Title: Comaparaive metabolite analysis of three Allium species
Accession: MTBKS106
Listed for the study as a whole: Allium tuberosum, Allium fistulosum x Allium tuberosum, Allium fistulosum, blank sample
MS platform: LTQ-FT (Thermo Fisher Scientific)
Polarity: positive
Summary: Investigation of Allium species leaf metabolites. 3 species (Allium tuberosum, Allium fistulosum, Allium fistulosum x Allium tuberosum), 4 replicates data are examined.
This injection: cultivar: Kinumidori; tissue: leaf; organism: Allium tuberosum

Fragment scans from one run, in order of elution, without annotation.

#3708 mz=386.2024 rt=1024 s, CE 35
MID-SIZE PEAKS, 5 to 20% at m/z 338.974.
BIG PEAKS, over 20% at m/z 370.977 / 370.322 / 367.884 / 354.972 / 352.972 / 349.973 / 294.997 / 258.923 / 237.017.

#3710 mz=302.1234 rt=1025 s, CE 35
SMALL PEAKS, up to 5% at m/z 236.128.
MID-SIZE PEAKS, 5 to 20% at m/z 266.097 / 248.113 / 206.091 / 112.140.
BIG PEAKS, over 20% at m/z 284.090 / 260.771 / 182.137 / 140.083.

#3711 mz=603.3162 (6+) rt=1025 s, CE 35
MID-SIZE PEAKS, 5 to 20% at m/z 851.230 / 671.758 / 657.356 / 652.091 / 589.953 / 588.721 / 585.173 / 583.985 / 581.514.
BIG PEAKS, over 20% at m/z 675.257.

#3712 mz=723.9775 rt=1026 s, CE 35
MID-SIZE PEAKS, 5 to 20% at m/z 708.088 / 599.046.
BIG PEAKS, over 20% at m/z 706.935 / 706.070 / 702.587 / 700.969 / 697.260 / 686.274 / 674.894 / 652.018.

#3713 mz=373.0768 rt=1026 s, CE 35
MID-SIZE PEAKS, 5 to 20% at m/z 356.088 / 334.411 / 317.138 / 283.246 / 164.188 / 163.062.
BIG PEAKS, over 20% at m/z 364.029 / 357.136 / 355.199 / 327.209.

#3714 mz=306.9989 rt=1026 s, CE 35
MID-SIZE PEAKS, 5 to 20% at m/z 278.971 / 262.125 / 260.987 / 130.103.
BIG PEAKS, over 20% at m/z 289.015 / 288.061 / 265.920 / 265.300 / 243.117 / 215.099.

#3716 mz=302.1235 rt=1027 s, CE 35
SMALL PEAKS, up to 5% at m/z 236.038.
MID-SIZE PEAKS, 5 to 20% at m/z 278.726 / 266.056 / 248.217 / 206.177 / 112.078.
BIG PEAKS, over 20% at m/z 284.029 / 260.913 / 182.116 / 140.088.

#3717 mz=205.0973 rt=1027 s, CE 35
BIG PEAKS, over 20% at m/z 188.074.

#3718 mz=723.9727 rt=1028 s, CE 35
MID-SIZE PEAKS, 5 to 20% at m/z 708.273 / 703.143 / 698.738.
BIG PEAKS, over 20% at m/z 706.159 / 702.436 / 701.047 / 697.370 / 693.721 / 682.982 / 675.160.

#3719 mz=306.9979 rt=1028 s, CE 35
MID-SIZE PEAKS, 5 to 20% at m/z 283.786 / 175.138 / 130.128.
BIG PEAKS, over 20% at m/z 289.156 / 288.170 / 265.881 / 262.214 / 260.988 / 243.159 / 215.130.

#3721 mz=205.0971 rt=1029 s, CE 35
BIG PEAKS, over 20% at m/z 188.026.

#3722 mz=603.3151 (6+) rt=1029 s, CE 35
MID-SIZE PEAKS, 5 to 20% at m/z 851.098 / 797.138 / 671.474 / 657.203 / 652.136 / 590.515 / 589.771 / 585.778 / 581.285.
BIG PEAKS, over 20% at m/z 675.167.

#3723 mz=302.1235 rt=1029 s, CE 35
SMALL PEAKS, up to 5% at m/z 236.142.
MID-SIZE PEAKS, 5 to 20% at m/z 278.921 / 266.075 / 248.174 / 206.111 / 112.094.
BIG PEAKS, over 20% at m/z 284.038 / 260.822 / 182.046 / 140.074.

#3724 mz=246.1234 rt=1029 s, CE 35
MID-SIZE PEAKS, 5 to 20% at m/z 237.219 / 227.996 / 219.090 / 218.052 / 216.931 / 203.225 / 200.095.
BIG PEAKS, over 20% at m/z 222.832 / 204.895 / 204.044.

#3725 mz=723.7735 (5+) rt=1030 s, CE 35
MID-SIZE PEAKS, 5 to 20% at m/z 792.832.
BIG PEAKS, over 20% at m/z 843.696 / 814.933 / 807.226 / 797.167 / 706.065 / 702.528 / 700.772 / 697.305 / 675.167.

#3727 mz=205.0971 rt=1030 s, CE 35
BIG PEAKS, over 20% at m/z 188.041.

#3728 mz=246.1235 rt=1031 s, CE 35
MID-SIZE PEAKS, 5 to 20% at m/z 236.773 / 228.075 / 218.029 / 206.934 / 203.151 / 182.145 / 176.005.
BIG PEAKS, over 20% at m/z 222.835 / 205.038 / 204.051.

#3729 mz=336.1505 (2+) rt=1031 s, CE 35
SMALL PEAKS, up to 5% at m/z 612.259 / 584.213 / 437.187 / 328.259.
MID-SIZE PEAKS, 5 to 20% at m/z 292.759.
BIG PEAKS, over 20% at m/z 327.497 / 322.248.

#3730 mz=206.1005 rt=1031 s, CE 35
MID-SIZE PEAKS, 5 to 20% at m/z 188.214.
BIG PEAKS, over 20% at m/z 189.106.

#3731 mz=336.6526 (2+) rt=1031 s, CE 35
SMALL PEAKS, up to 5% at m/z 612.280 / 584.253 / 323.229 / 318.951.
MID-SIZE PEAKS, 5 to 20% at m/z 328.267 / 292.829.
BIG PEAKS, over 20% at m/z 327.523 / 322.342.

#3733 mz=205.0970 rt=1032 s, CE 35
BIG PEAKS, over 20% at m/z 188.063.

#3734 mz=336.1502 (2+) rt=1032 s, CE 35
SMALL PEAKS, up to 5% at m/z 612.240 / 584.247.
MID-SIZE PEAKS, 5 to 20% at m/z 292.789.
BIG PEAKS, over 20% at m/z 327.559 / 322.292.

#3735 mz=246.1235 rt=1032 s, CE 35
MID-SIZE PEAKS, 5 to 20% at m/z 237.209 / 230.154 / 228.138 / 218.011 / 209.217 / 206.882 / 202.969.
BIG PEAKS, over 20% at m/z 222.945 / 204.953 / 204.026.

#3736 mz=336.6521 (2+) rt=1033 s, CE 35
SMALL PEAKS, up to 5% at m/z 612.257 / 584.292 / 323.185.
MID-SIZE PEAKS, 5 to 20% at m/z 328.219 / 292.784.
BIG PEAKS, over 20% at m/z 327.502 / 322.322.

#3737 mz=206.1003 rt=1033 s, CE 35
MID-SIZE PEAKS, 5 to 20% at m/z 188.257.
BIG PEAKS, over 20% at m/z 189.125.

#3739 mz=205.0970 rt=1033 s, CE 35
BIG PEAKS, over 20% at m/z 188.091.

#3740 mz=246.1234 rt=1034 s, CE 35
MID-SIZE PEAKS, 5 to 20% at m/z 230.187 / 222.848 / 217.164 / 207.043 / 202.988 / 201.948.
BIG PEAKS, over 20% at m/z 228.079 / 218.148 / 204.949 / 204.082.

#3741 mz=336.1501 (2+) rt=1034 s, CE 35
SMALL PEAKS, up to 5% at m/z 612.229 / 584.252 / 328.201.
MID-SIZE PEAKS, 5 to 20% at m/z 292.822.
BIG PEAKS, over 20% at m/z 327.498 / 322.278.

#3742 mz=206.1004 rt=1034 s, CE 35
MID-SIZE PEAKS, 5 to 20% at m/z 188.241.
BIG PEAKS, over 20% at m/z 189.096.

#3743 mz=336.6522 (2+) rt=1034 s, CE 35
SMALL PEAKS, up to 5% at m/z 612.282 / 584.245 / 323.260 / 264.387 / 235.287.
MID-SIZE PEAKS, 5 to 20% at m/z 328.232 / 292.837.
BIG PEAKS, over 20% at m/z 327.536 / 322.347.

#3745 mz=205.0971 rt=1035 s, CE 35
BIG PEAKS, over 20% at m/z 188.091.

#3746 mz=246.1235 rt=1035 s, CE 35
MID-SIZE PEAKS, 5 to 20% at m/z 231.088 / 230.161 / 228.064 / 217.971 / 217.104 / 207.036 / 202.960.
BIG PEAKS, over 20% at m/z 222.810 / 205.002 / 204.028.

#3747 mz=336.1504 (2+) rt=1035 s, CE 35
SMALL PEAKS, up to 5% at m/z 612.176 / 584.219 / 328.221 / 235.226.
MID-SIZE PEAKS, 5 to 20% at m/z 292.777.
BIG PEAKS, over 20% at m/z 327.504 / 322.281.

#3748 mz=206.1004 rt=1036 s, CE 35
BIG PEAKS, over 20% at m/z 189.002.

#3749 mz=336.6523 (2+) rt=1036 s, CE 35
SMALL PEAKS, up to 5% at m/z 612.295 / 584.281 / 323.240.
MID-SIZE PEAKS, 5 to 20% at m/z 328.276 / 292.798.
BIG PEAKS, over 20% at m/z 327.513 / 322.331.

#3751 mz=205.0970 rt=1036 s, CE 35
BIG PEAKS, over 20% at m/z 188.053.

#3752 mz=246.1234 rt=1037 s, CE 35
MID-SIZE PEAKS, 5 to 20% at m/z 230.949 / 228.056 / 217.057 / 208.890 / 207.011 / 202.882.
BIG PEAKS, over 20% at m/z 222.860 / 218.028 / 205.037 / 204.048.

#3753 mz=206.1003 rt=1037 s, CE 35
BIG PEAKS, over 20% at m/z 189.004.

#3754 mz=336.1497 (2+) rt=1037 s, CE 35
SMALL PEAKS, up to 5% at m/z 612.224 / 584.210.
MID-SIZE PEAKS, 5 to 20% at m/z 328.220 / 292.803.
BIG PEAKS, over 20% at m/z 327.504 / 322.277.

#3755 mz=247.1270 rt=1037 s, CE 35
BIG PEAKS, over 20% at m/z 231.999 / 229.086 / 226.264 / 219.117 / 218.093 / 205.978 / 202.928 / 201.036 / 188.984 / 187.152.

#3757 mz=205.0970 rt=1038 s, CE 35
BIG PEAKS, over 20% at m/z 188.063.

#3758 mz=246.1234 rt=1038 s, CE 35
MID-SIZE PEAKS, 5 to 20% at m/z 236.759 / 230.825 / 228.136 / 217.161 / 207.074 / 202.927.
BIG PEAKS, over 20% at m/z 222.830 / 218.155 / 204.975 / 204.061.

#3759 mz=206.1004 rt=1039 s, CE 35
MID-SIZE PEAKS, 5 to 20% at m/z 188.261.
BIG PEAKS, over 20% at m/z 189.080.

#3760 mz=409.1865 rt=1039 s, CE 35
MID-SIZE PEAKS, 5 to 20% at m/z 397.659 / 308.806 / 233.050 / 199.064.
BIG PEAKS, over 20% at m/z 393.972 / 390.975 / 365.272 / 363.022 / 205.097 / 177.061.

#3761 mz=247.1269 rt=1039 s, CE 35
BIG PEAKS, over 20% at m/z 232.218 / 228.955 / 224.096 / 219.029 / 218.087 / 207.101 / 205.990 / 205.130 / 203.035 / 201.127.

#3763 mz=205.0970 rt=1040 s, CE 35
BIG PEAKS, over 20% at m/z 188.088.

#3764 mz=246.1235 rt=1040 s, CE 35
MID-SIZE PEAKS, 5 to 20% at m/z 236.972 / 228.078 / 217.962 / 207.006 / 202.821 / 177.031 / 176.153.
BIG PEAKS, over 20% at m/z 222.975 / 204.948 / 204.023.

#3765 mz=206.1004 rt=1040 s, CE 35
MID-SIZE PEAKS, 5 to 20% at m/z 188.256.
BIG PEAKS, over 20% at m/z 189.070.

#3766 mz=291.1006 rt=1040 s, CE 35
SMALL PEAKS, up to 5% at m/z 245.121 / 234.081 / 122.029.
MID-SIZE PEAKS, 5 to 20% at m/z 274.211 / 273.150.
BIG PEAKS, over 20% at m/z 170.102 / 162.044 / 145.147.

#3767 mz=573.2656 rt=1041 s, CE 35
SMALL PEAKS, up to 5% at m/z 555.189.
BIG PEAKS, over 20% at m/z 205.093 / 188.139.

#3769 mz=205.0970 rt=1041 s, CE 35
BIG PEAKS, over 20% at m/z 188.105.

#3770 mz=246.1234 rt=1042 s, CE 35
MID-SIZE PEAKS, 5 to 20% at m/z 228.186 / 222.857 / 210.112 / 209.153 / 206.960 / 202.951 / 200.147.
BIG PEAKS, over 20% at m/z 217.979 / 204.924 / 203.999.

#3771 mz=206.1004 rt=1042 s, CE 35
SMALL PEAKS, up to 5% at m/z 188.244.
BIG PEAKS, over 20% at m/z 189.066.

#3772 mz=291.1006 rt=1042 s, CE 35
SMALL PEAKS, up to 5% at m/z 274.115 / 245.106 / 234.182 / 122.086.
MID-SIZE PEAKS, 5 to 20% at m/z 273.086.
BIG PEAKS, over 20% at m/z 170.206 / 162.071 / 145.083.

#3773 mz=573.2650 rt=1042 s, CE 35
SMALL PEAKS, up to 5% at m/z 554.477 / 543.516 / 244.166.
MID-SIZE PEAKS, 5 to 20% at m/z 555.336.
BIG PEAKS, over 20% at m/z 205.165 / 188.144.

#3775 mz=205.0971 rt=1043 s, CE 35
BIG PEAKS, over 20% at m/z 188.033.

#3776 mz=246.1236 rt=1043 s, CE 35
MID-SIZE PEAKS, 5 to 20% at m/z 236.242 / 230.849 / 228.094 / 222.910 / 218.040 / 216.064 / 206.990 / 203.022.
BIG PEAKS, over 20% at m/z 205.050 / 204.008.

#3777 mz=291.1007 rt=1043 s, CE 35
SMALL PEAKS, up to 5% at m/z 245.197 / 234.041 / 122.140.
MID-SIZE PEAKS, 5 to 20% at m/z 274.085 / 273.074.
BIG PEAKS, over 20% at m/z 170.140 / 162.072 / 145.031.

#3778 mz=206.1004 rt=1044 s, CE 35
BIG PEAKS, over 20% at m/z 189.025.

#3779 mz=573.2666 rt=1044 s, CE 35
SMALL PEAKS, up to 5% at m/z 543.345 / 540.155 / 537.262 / 526.942 / 519.085 / 410.897 / 244.114.
MID-SIZE PEAKS, 5 to 20% at m/z 554.966.
BIG PEAKS, over 20% at m/z 205.111 / 188.139.

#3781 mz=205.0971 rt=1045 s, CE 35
BIG PEAKS, over 20% at m/z 188.073.

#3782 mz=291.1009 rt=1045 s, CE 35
SMALL PEAKS, up to 5% at m/z 245.195 / 234.023 / 122.074.
MID-SIZE PEAKS, 5 to 20% at m/z 274.175 / 273.154.
BIG PEAKS, over 20% at m/z 170.163 / 162.040 / 145.043.

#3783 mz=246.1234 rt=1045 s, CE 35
SMALL PEAKS, up to 5% at m/z 237.896 / 202.988.
MID-SIZE PEAKS, 5 to 20% at m/z 237.036 / 228.033 / 218.052 / 207.038 / 200.041.
BIG PEAKS, over 20% at m/z 223.008 / 204.997 / 204.019.

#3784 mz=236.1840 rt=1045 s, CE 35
SMALL PEAKS, up to 5% at m/z 219.003 / 207.949 / 190.028 / 180.157.
MID-SIZE PEAKS, 5 to 20% at m/z 218.193 / 151.098.
BIG PEAKS, over 20% at m/z 166.198.

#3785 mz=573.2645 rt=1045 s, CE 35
SMALL PEAKS, up to 5% at m/z 556.872 / 540.469 / 523.118 / 482.880.
MID-SIZE PEAKS, 5 to 20% at m/z 537.137 / 519.183 / 244.069.
BIG PEAKS, over 20% at m/z 554.943 / 205.042 / 188.106.

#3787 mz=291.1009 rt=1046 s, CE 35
SMALL PEAKS, up to 5% at m/z 274.072 / 245.131 / 234.162 / 122.153.
MID-SIZE PEAKS, 5 to 20% at m/z 273.053.
BIG PEAKS, over 20% at m/z 170.124 / 162.097 / 145.033.

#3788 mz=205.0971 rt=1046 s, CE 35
BIG PEAKS, over 20% at m/z 188.075.

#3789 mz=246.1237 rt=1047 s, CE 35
SMALL PEAKS, up to 5% at m/z 241.090 / 237.257 / 208.184.
MID-SIZE PEAKS, 5 to 20% at m/z 228.104 / 222.895 / 217.992 / 206.937 / 200.054.
BIG PEAKS, over 20% at m/z 204.983 / 204.185.

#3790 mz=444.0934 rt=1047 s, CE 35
SMALL PEAKS, up to 5% at m/z 426.158 / 425.172 / 330.192 / 281.204.
MID-SIZE PEAKS, 5 to 20% at m/z 251.027.
BIG PEAKS, over 20% at m/z 380.151 / 348.157 / 314.885 / 219.133.

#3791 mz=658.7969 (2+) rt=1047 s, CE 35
MID-SIZE PEAKS, 5 to 20% at m/z 770.490 / 766.933 / 748.927 / 747.120 / 645.313 / 643.959.
BIG PEAKS, over 20% at m/z 769.866 / 766.270 / 648.338 / 638.832.

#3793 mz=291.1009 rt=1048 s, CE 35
SMALL PEAKS, up to 5% at m/z 245.215 / 234.093 / 122.123.
MID-SIZE PEAKS, 5 to 20% at m/z 274.106 / 273.081.
BIG PEAKS, over 20% at m/z 170.156 / 162.077 / 145.036.

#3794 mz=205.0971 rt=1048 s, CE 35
BIG PEAKS, over 20% at m/z 188.064.

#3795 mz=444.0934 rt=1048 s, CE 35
SMALL PEAKS, up to 5% at m/z 369.193 / 281.036 / 217.130.
MID-SIZE PEAKS, 5 to 20% at m/z 251.002.
BIG PEAKS, over 20% at m/z 380.094 / 348.142 / 314.937 / 219.157.

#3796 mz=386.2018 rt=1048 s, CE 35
MID-SIZE PEAKS, 5 to 20% at m/z 367.173 / 338.975 / 338.006 / 295.018 / 236.948.
BIG PEAKS, over 20% at m/z 370.855 / 367.933 / 354.859 / 353.002 / 350.054.

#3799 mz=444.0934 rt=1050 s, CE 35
SMALL PEAKS, up to 5% at m/z 251.075.
MID-SIZE PEAKS, 5 to 20% at m/z 219.079.
BIG PEAKS, over 20% at m/z 380.054 / 348.073 / 314.913.

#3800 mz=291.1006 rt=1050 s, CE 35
SMALL PEAKS, up to 5% at m/z 274.165 / 234.163 / 122.015.
MID-SIZE PEAKS, 5 to 20% at m/z 273.145 / 245.024.
BIG PEAKS, over 20% at m/z 170.173 / 162.072 / 145.071.

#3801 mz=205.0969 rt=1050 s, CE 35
BIG PEAKS, over 20% at m/z 188.044.

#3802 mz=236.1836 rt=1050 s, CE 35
SMALL PEAKS, up to 5% at m/z 221.246.
MID-SIZE PEAKS, 5 to 20% at m/z 218.080 / 206.094 / 190.118 / 151.085.
BIG PEAKS, over 20% at m/z 219.094 / 166.173.

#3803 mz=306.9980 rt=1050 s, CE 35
BIG PEAKS, over 20% at m/z 289.152 / 288.290 / 279.988 / 278.893 / 276.858 / 275.756 / 265.991 / 262.899 / 244.242 / 205.062.

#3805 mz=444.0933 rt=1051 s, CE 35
MID-SIZE PEAKS, 5 to 20% at m/z 314.982 / 251.130.
BIG PEAKS, over 20% at m/z 380.123 / 348.067 / 219.104.

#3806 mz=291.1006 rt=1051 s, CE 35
SMALL PEAKS, up to 5% at m/z 234.089 / 122.057.
MID-SIZE PEAKS, 5 to 20% at m/z 274.112 / 273.065 / 245.167.
BIG PEAKS, over 20% at m/z 170.141 / 162.086 / 145.039.

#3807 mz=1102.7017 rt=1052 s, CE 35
MID-SIZE PEAKS, 5 to 20% at m/z 1083.492 / 608.374.
BIG PEAKS, over 20% at m/z 1084.622 / 1044.332 / 666.383 / 665.308 / 648.307 / 647.352 / 486.249 / 485.262.

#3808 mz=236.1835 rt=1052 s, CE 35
SMALL PEAKS, up to 5% at m/z 226.743 / 208.037 / 206.163.
MID-SIZE PEAKS, 5 to 20% at m/z 218.179 / 190.114 / 179.794.
BIG PEAKS, over 20% at m/z 219.141 / 166.163.

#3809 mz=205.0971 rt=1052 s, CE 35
BIG PEAKS, over 20% at m/z 188.016.

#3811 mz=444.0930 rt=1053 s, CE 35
SMALL PEAKS, up to 5% at m/z 251.052.
MID-SIZE PEAKS, 5 to 20% at m/z 314.945 / 219.070.
BIG PEAKS, over 20% at m/z 380.110 / 348.117.

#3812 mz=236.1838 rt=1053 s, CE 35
SMALL PEAKS, up to 5% at m/z 226.216 / 221.163 / 206.157 / 205.205 / 180.079 / 146.106.
MID-SIZE PEAKS, 5 to 20% at m/z 190.214 / 151.114.
BIG PEAKS, over 20% at m/z 219.139 / 166.176.

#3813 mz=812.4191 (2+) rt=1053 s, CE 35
MID-SIZE PEAKS, 5 to 20% at m/z 1166.538 / 794.185 / 681.492 / 667.029.
BIG PEAKS, over 20% at m/z 788.987 / 738.066 / 737.442 / 736.823 / 723.558 / 680.606.

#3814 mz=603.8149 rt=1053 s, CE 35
BIG PEAKS, over 20% at m/z 591.007 / 589.900 / 588.726 / 585.598 / 583.866 / 582.600 / 581.511 / 580.908 / 568.060 / 479.480.

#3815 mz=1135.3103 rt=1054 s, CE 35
BIG PEAKS, over 20% at m/z 1117.347 / 749.735 / 648.207.

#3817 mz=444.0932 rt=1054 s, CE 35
SMALL PEAKS, up to 5% at m/z 251.076.
MID-SIZE PEAKS, 5 to 20% at m/z 314.950 / 219.128.
BIG PEAKS, over 20% at m/z 380.068 / 348.137.

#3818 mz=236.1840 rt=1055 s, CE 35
SMALL PEAKS, up to 5% at m/z 218.988 / 190.047.
BIG PEAKS, over 20% at m/z 166.180 / 86.105.

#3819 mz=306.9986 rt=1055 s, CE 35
BIG PEAKS, over 20% at m/z 292.361 / 291.122 / 289.070 / 288.257 / 278.992 / 276.865 / 266.080 / 262.930 / 261.137 / 130.076.

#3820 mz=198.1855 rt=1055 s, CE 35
MID-SIZE PEAKS, 5 to 20% at m/z 163.155.
BIG PEAKS, over 20% at m/z 180.099 / 114.147 / 111.060 / 107.134 / 100.072 / 97.120 / 95.085 / 83.110 / 81.084.

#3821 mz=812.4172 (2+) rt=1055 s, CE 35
MID-SIZE PEAKS, 5 to 20% at m/z 1166.593 / 802.857 / 794.184 / 788.839 / 723.271 / 681.490 / 666.969.
BIG PEAKS, over 20% at m/z 737.577 / 736.824 / 680.641.

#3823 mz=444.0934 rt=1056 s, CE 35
SMALL PEAKS, up to 5% at m/z 250.988.
MID-SIZE PEAKS, 5 to 20% at m/z 314.984 / 219.201.
BIG PEAKS, over 20% at m/z 380.014 / 348.065.

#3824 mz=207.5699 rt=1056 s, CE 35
SMALL PEAKS, up to 5% at m/z 161.130.
MID-SIZE PEAKS, 5 to 20% at m/z 192.104 / 191.075 / 190.165 / 189.153.
BIG PEAKS, over 20% at m/z 175.052 / 151.093 / 145.153 / 133.066 / 89.124.

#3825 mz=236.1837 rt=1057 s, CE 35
SMALL PEAKS, up to 5% at m/z 219.039.
BIG PEAKS, over 20% at m/z 166.084 / 86.095.

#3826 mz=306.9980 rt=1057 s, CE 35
MID-SIZE PEAKS, 5 to 20% at m/z 279.939 / 271.196 / 261.948.
BIG PEAKS, over 20% at m/z 289.085 / 288.347 / 278.959 / 266.052 / 263.147 / 261.001 / 247.102.

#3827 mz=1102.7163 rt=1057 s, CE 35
MID-SIZE PEAKS, 5 to 20% at m/z 1083.654 / 893.460 / 647.287.
BIG PEAKS, over 20% at m/z 1084.624 / 1044.397 / 666.358 / 665.319 / 648.419 / 486.273 / 485.357.

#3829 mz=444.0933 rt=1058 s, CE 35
SMALL PEAKS, up to 5% at m/z 251.078.
MID-SIZE PEAKS, 5 to 20% at m/z 380.102 / 314.930 / 219.141.
BIG PEAKS, over 20% at m/z 348.137.

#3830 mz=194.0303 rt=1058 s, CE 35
MID-SIZE PEAKS, 5 to 20% at m/z 175.956 / 160.108 / 158.935 / 153.069 / 148.105 / 117.997 / 108.024.
BIG PEAKS, over 20% at m/z 176.784 / 131.029 / 105.012.

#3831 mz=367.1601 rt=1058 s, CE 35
MID-SIZE PEAKS, 5 to 20% at m/z 358.312 / 351.815 / 350.968 / 330.371 / 248.968 / 231.097 / 170.082.
BIG PEAKS, over 20% at m/z 350.049 / 349.190 / 281.217.

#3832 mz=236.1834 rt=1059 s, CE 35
SMALL PEAKS, up to 5% at m/z 190.091.
BIG PEAKS, over 20% at m/z 166.084 / 86.118.

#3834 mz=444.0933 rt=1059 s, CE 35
SMALL PEAKS, up to 5% at m/z 251.053.
MID-SIZE PEAKS, 5 to 20% at m/z 380.086 / 314.962 / 219.135.
BIG PEAKS, over 20% at m/z 348.065.

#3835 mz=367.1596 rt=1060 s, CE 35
MID-SIZE PEAKS, 5 to 20% at m/z 351.009 / 350.184 / 331.411 / 324.190 / 321.070 / 249.154 / 170.052.
BIG PEAKS, over 20% at m/z 349.203 / 348.397 / 281.186.

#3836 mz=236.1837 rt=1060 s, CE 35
SMALL PEAKS, up to 5% at m/z 206.056 / 190.113 / 151.072.
BIG PEAKS, over 20% at m/z 166.131 / 87.114.

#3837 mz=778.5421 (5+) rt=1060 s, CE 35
MID-SIZE PEAKS, 5 to 20% at m/z 936.218 / 929.396 / 760.847 / 754.845 / 749.389 / 748.713.
BIG PEAKS, over 20% at m/z 940.370 / 768.175 / 766.335 / 762.858.

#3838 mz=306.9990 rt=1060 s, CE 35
MID-SIZE PEAKS, 5 to 20% at m/z 279.896 / 271.071.
BIG PEAKS, over 20% at m/z 298.039 / 289.172 / 288.265 / 278.974 / 266.086 / 263.070 / 261.030 / 244.923.

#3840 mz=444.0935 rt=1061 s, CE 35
MID-SIZE PEAKS, 5 to 20% at m/z 380.126 / 314.998 / 219.087.
BIG PEAKS, over 20% at m/z 348.077.

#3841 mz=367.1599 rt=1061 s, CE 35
MID-SIZE PEAKS, 5 to 20% at m/z 351.960 / 350.198 / 313.291 / 312.303 / 170.114.
BIG PEAKS, over 20% at m/z 349.211 / 348.328 / 331.275 / 330.228 / 281.190.

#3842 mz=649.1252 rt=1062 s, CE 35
MID-SIZE PEAKS, 5 to 20% at m/z 640.323 / 637.574 / 636.851 / 632.300 / 631.360 / 624.746.
BIG PEAKS, over 20% at m/z 638.887 / 635.953 / 634.393 / 629.241.

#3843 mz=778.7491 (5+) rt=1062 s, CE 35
MID-SIZE PEAKS, 5 to 20% at m/z 935.799 / 767.774 / 764.625 / 761.215 / 759.342 / 752.005 / 749.157.
BIG PEAKS, over 20% at m/z 940.347 / 766.383 / 762.806.

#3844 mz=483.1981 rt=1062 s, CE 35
SMALL PEAKS, up to 5% at m/z 447.073 / 421.135.
MID-SIZE PEAKS, 5 to 20% at m/z 441.980 / 362.152 / 330.163 / 267.004.
BIG PEAKS, over 20% at m/z 465.026 / 320.984 / 303.127 / 285.117.

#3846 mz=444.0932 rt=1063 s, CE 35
SMALL PEAKS, up to 5% at m/z 314.799.
MID-SIZE PEAKS, 5 to 20% at m/z 380.075 / 219.195.
BIG PEAKS, over 20% at m/z 348.120.

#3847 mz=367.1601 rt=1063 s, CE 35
SMALL PEAKS, up to 5% at m/z 321.008 / 170.146.
MID-SIZE PEAKS, 5 to 20% at m/z 324.226 / 313.305 / 312.311 / 281.274.
BIG PEAKS, over 20% at m/z 349.224 / 348.279 / 331.362 / 330.321.

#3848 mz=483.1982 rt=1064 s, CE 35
MID-SIZE PEAKS, 5 to 20% at m/z 464.516 / 437.008 / 362.260 / 330.284 / 320.382 / 267.145.
BIG PEAKS, over 20% at m/z 465.212 / 321.061 / 303.083 / 285.060.

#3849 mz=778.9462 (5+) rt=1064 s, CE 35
MID-SIZE PEAKS, 5 to 20% at m/z 936.130 / 923.702 / 768.262 / 761.132 / 759.651.
BIG PEAKS, over 20% at m/z 940.446 / 766.424 / 762.970 / 752.446 / 748.917.

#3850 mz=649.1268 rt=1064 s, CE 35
MID-SIZE PEAKS, 5 to 20% at m/z 640.246 / 638.199 / 637.313 / 634.257 / 632.405 / 629.811 / 629.171 / 626.596.
BIG PEAKS, over 20% at m/z 638.903 / 635.965.
